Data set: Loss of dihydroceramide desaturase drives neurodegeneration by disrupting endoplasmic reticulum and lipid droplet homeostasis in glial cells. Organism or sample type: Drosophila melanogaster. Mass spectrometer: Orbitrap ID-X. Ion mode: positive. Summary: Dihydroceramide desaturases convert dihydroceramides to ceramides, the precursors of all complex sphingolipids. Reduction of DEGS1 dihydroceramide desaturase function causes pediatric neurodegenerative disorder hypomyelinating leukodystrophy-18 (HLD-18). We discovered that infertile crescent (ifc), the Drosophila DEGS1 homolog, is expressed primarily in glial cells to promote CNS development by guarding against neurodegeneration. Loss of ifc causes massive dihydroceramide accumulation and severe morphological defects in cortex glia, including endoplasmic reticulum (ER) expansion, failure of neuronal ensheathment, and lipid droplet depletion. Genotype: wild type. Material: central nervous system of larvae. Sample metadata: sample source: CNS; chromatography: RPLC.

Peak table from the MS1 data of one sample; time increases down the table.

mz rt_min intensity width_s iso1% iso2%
748.542 14.70 8.8e4 5 - -
767.301 14.70 6.4e4 7 - -
831.586 14.70 2.8e5 6 67 -
562.450 14.70 2.6e5 7 - -
1286.954 14.70 1.7e5 5 88 -
639.370 14.70 8.8e4 3 - -
532.366 14.70 8.4e4 5 - -
265.455 14.70 5.5e4 3 - -
751.335 14.71 3.0e5 8 32 -
645.523 14.71 1.9e5 5 - -
705.549 14.71 1.6e5 5 - -
831.495 14.71 7.4e4 6 - -
985.477 14.71 7.0e4 6 - -
513.397 14.72 3.0e5 7 - -
1105.845 14.72 2.7e5 6 - -
838.640 14.72 2.4e5 3 - -
679.539 14.72 8.2e4 4 - -
611.348 14.72 8.1e4 3 - -
683.347 14.72 1.1e5 6 - -
873.633 14.73 1.5e5 5 - -
360.363 14.73 5.1e4 3 - -
830.492 14.74 2.5e5 4 - -
962.491 14.74 1.7e5 4 39 -
984.473 14.74 1.4e5 7 - -
773.317 14.74 1.1e5 3 - -
572.364 14.74 6.6e4 5 - -
760.565 14.74 6.3e4 3 - -
704.546 14.75 2.8e5 5 - -
954.499 14.75 1.9e5 2 - -
699.560 14.75 1.3e5 6 - -
887.648 14.75 1.1e5 5 46 -
1006.455 14.75 1.0e5 3 - -
745.319 14.75 8.8e4 3 - -
374.917 14.75 7.5e4 3 - -
556.400 14.75 5.9e4 3 - -
732.577 14.75 5.6e4 3 - -
846.457 14.75 4.4e4 3 - -
769.499 14.75 1.5e5 5 - -
792.573 14.75 1.5e5 6 - -
976.481 14.75 1.0e5 4 - -
863.513 14.75 9.8e4 5 52 -
780.542 14.75 6.3e4 3 - -
339.345 14.75 4.9e4 2 - -
747.517 14.76 2.0e5 6 41 -
1445.033 14.76 5.3e4 5 - -
726.530 14.77 1.2e5 4 46 -
380.339 14.77 6.5e4 6 - -
698.556 14.77 3.1e5 6 - -
377.320 14.77 5.2e4 2 - -
756.513 14.77 4.8e4 4 - -
768.577 14.78 5.2e4 3 49 -
793.577 14.78 4.9e4 4 - -
379.336 14.79 2.7e5 5 - -
881.584 14.79 7.0e4 5 - -
905.512 14.79 6.4e4 6 58 -
1077.802 14.79 4.9e4 3 - -
397.347 14.79 4.5e4 4 - -
883.530 14.80 2.7e5 6 52 17
906.606 14.80 2.5e5 6 52 17
1099.784 14.80 2.0e5 5 68 -
857.458 14.80 8.5e4 6 47 -
1094.829 14.80 8.2e4 5 78 25
590.445 14.80 7.5e4 5 - -
1122.860 14.80 5.9e4 3 68 -
786.582 14.80 5.2e4 11 - -
1318.017 14.81 4.6e4 3 94 -
948.653 14.81 4.1e4 3 - -
1115.779 14.82 1.1e5 3 - -
500.483 14.82 7.4e4 4 52 -
760.633 14.82 5.5e4 2 - -
746.617 14.82 4.9e4 4 48 -
461.273 14.82 4.3e4 34 - -
620.492 14.82 2.6e5 5 37 -
518.493 14.82 1.7e5 5 34 -
703.476 14.82 1.3e5 6 43 -
530.348 14.82 1.2e5 32 - -
1116.783 14.82 1.2e5 2 42 -
606.476 14.82 9.6e4 4 - -
1110.824 14.82 8.7e4 3 73 33
1101.789 14.82 8.2e4 3 - -
1254.838 14.82 8.0e4 3 65 -
578.445 14.82 6.0e4 6 36 -
496.421 14.82 5.3e4 21 - -
743.465 14.82 4.5e4 6 - -
835.476 14.82 4.4e4 6 - -
605.456 14.84 2.3e5 5 29 -
460.269 14.84 1.6e5 13 - -
1373.011 14.84 1.4e5 4 107 47
1430.011 14.84 1.2e5 5 - -
1496.068 14.84 9.3e4 7 110 67
595.470 14.84 9.3e4 4 - -
571.391 14.84 8.7e4 6 - -
610.577 14.84 8.1e4 13 - -
879.440 14.84 6.2e4 6 - -
564.462 14.84 5.6e4 5 - -
683.501 14.84 5.1e4 7 - -
1394.993 14.84 4.6e4 4 - -
717.516 14.86 2.5e5 6 16 -
573.488 14.86 2.4e5 6 47 -
1428.005 14.86 2.1e5 5 94 -
